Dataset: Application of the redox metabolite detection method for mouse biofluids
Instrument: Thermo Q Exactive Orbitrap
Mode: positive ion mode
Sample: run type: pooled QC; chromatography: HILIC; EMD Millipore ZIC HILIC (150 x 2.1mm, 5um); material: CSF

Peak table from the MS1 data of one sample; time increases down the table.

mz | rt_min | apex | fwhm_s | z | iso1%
157.086 | 13.52 | 2.2e4 | 28 | - | -
261.946 | 13.52 | 1.9e4 | 15 | - | -
261.120 | 13.52 | 1.7e4 | 9 | - | -
200.201 | 13.52 | 1.7e4 | 15 | - | -
200.172 | 13.52 | 1.6e4 | 13 | - | -
157.134 | 13.55 | 2.9e4 | 83 | - | -
217.950 | 13.55 | 2.2e4 | 88 | - | -
244.190 | 13.55 | 2.2e4 | 11 | - | -
164.103 | 13.55 | 2.2e4 | 28 | - | -
137.025 | 13.55 | 1.8e4 | 13 | - | -
87.044 | 13.55 | 1.7e4 | 13 | - | -
488.357 | 13.55 | 1.6e4 | 11 | - | -
212.986 | 13.55 | 1.6e4 | 9 | - | -
98.984 | 13.59 | 3.2e4 | 13 | - | -
189.148 | 13.59 | 2.2e4 | 35 | - | -
550.216 | 13.59 | 2.0e4 | 9 | - | -
452.880 | 13.59 | 1.6e4 | 24 | - | -
237.196 | 13.63 | 2.0e4 | 24 | - | -
120.089 | 13.63 | 1.8e4 | 35 | - | -
168.138 | 13.63 | 1.5e4 | 18 | - | -
122.006 | 13.66 | 5.3e4 | 360 | - | -
316.188 | 13.66 | 2.2e4 | 44 | - | -
448.349 | 13.66 | 2.1e4 | 72 | - | -
405.299 | 13.66 | 1.8e4 | 9 | - | -
218.984 | 13.66 | 1.8e4 | 11 | - | -
140.971 | 13.66 | 1.5e4 | 11 | - | -
274.994 | 13.70 | 3.8e4 | 48 | - | -
99.055 | 13.70 | 2.2e4 | 13 | - | -
217.107 | 13.70 | 2.1e4 | 15 | - | -
686.199 | 13.70 | 1.9e4 | 15 | - | -
576.409 | 13.70 | 1.8e4 | 9 | - | -
125.060 | 13.70 | 1.6e4 | 9 | - | -
557.246 | 13.74 | 2.6e4 | 42 | - | -
171.959 | 13.74 | 2.0e4 | 11 | - | -
163.112 | 13.74 | 2.0e4 | 9 | - | -
121.040 | 13.74 | 1.9e4 | 31 | - | -
186.912 | 13.77 | 2.2e4 | 33 | - | -
164.920 | 13.77 | 2.1e4 | 15 | - | -
174.001 | 13.77 | 1.9e4 | 18 | - | -
178.123 | 13.77 | 1.8e4 | 28 | - | -
116.107 | 13.77 | 1.7e4 | 13 | - | -
482.404 | 13.77 | 1.7e4 | 11 | - | -
362.211 | 13.77 | 1.6e4 | 13 | - | -
204.087 | 13.81 | 1.9e4 | 38 | - | -
196.133 | 13.81 | 1.7e4 | 15 | - | -
121.086 | 13.81 | 1.7e4 | 9 | - | -
125.038 | 13.85 | 2.9e4 | 22 | - | -
141.066 | 13.85 | 2.2e4 | 18 | - | -
218.936 | 13.85 | 1.8e4 | 92 | - | -
221.074 | 13.85 | 1.8e4 | 9 | - | -
366.066 | 13.88 | 2.2e4 | 16 | - | -
190.050 | 13.88 | 2.1e4 | 13 | - | -
173.117 | 13.88 | 1.8e4 | 25 | - | -
400.885 | 13.88 | 1.8e4 | 13 | - | -
98.984 | 13.92 | 3.3e4 | 24 | - | -
212.164 | 13.92 | 2.0e4 | 21 | - | -
196.980 | 13.92 | 1.9e4 | 10 | - | -
327.077 | 13.96 | 2.2e4 | 30 | - | -
557.245 | 13.96 | 2.1e4 | 45 | - | -
172.141 | 13.96 | 1.7e4 | 24 | - | -
116.053 | 13.99 | 2.0e4 | 39 | - | -
278.903 | 13.99 | 1.8e4 | 23 | - | -
493.349 | 14.02 | 1.9e4 | 40 | - | -
297.040 | 14.04 | 2.9e4 | 20 | - | -
202.933 | 14.04 | 2.1e4 | 22 | - | -
227.127 | 14.04 | 1.7e4 | 8 | - | -
155.047 | 14.04 | 1.6e4 | 40 | - | -
266.078 | 14.07 | 3.2e4 | 26 | - | -
84.081 | 14.07 | 3.2e4 | 18 | - | -
355.154 | 14.07 | 2.2e4 | 30 | - | -
121.101 | 14.07 | 2.2e4 | 23 | - | -
232.042 | 14.07 | 2.0e4 | 23 | - | -
149.096 | 14.07 | 1.8e4 | 17 | - | -
127.050 | 14.07 | 1.7e4 | 9 | - | -
326.146 | 14.07 | 1.6e4 | 19 | - | -
199.091 | 14.09 | 5.4e4 | 22 | - | -
129.102 | 14.09 | 4.2e4 | 21 | - | -
360.362 | 14.09 | 2.7e4 | 9 | - | -
265.044 | 14.09 | 2.3e4 | 11 | - | -
249.067 | 14.09 | 1.8e4 | 20 | - | -
337.033 | 14.09 | 1.8e4 | 17 | - | -
385.027 | 14.09 | 1.8e4 | 17 | - | -
291.024 | 14.09 | 1.7e4 | 12 | - | -
409.183 | 14.09 | 1.7e4 | 30 | - | -
200.201 | 14.09 | 1.6e4 | 13 | - | -
226.086 | 14.12 | 2.9e4 | 22 | - | -
353.120 | 14.12 | 2.6e4 | 77 | - | -
331.016 | 14.12 | 2.2e4 | 19 | - | -
132.102 | 14.12 | 2.0e4 | 24 | - | -
121.040 | 14.12 | 1.9e4 | 48 | - | -
170.117 | 14.12 | 1.7e4 | 18 | - | -
532.383 | 14.12 | 1.6e4 | 9 | - | -
155.082 | 14.12 | 1.5e4 | 11 | - | -
267.112 | 14.14 | 3.9e4 | 18 | - | -
183.102 | 14.14 | 3.2e4 | 29 | - | -
90.091 | 14.14 | 2.4e4 | 54 | - | -
239.083 | 14.14 | 2.3e4 | 23 | - | -
375.902 | 14.14 | 2.0e4 | 9 | - | -
221.138 | 14.14 | 1.7e4 | 17 | - | -
116.107 | 14.14 | 1.5e4 | 12 | - | -
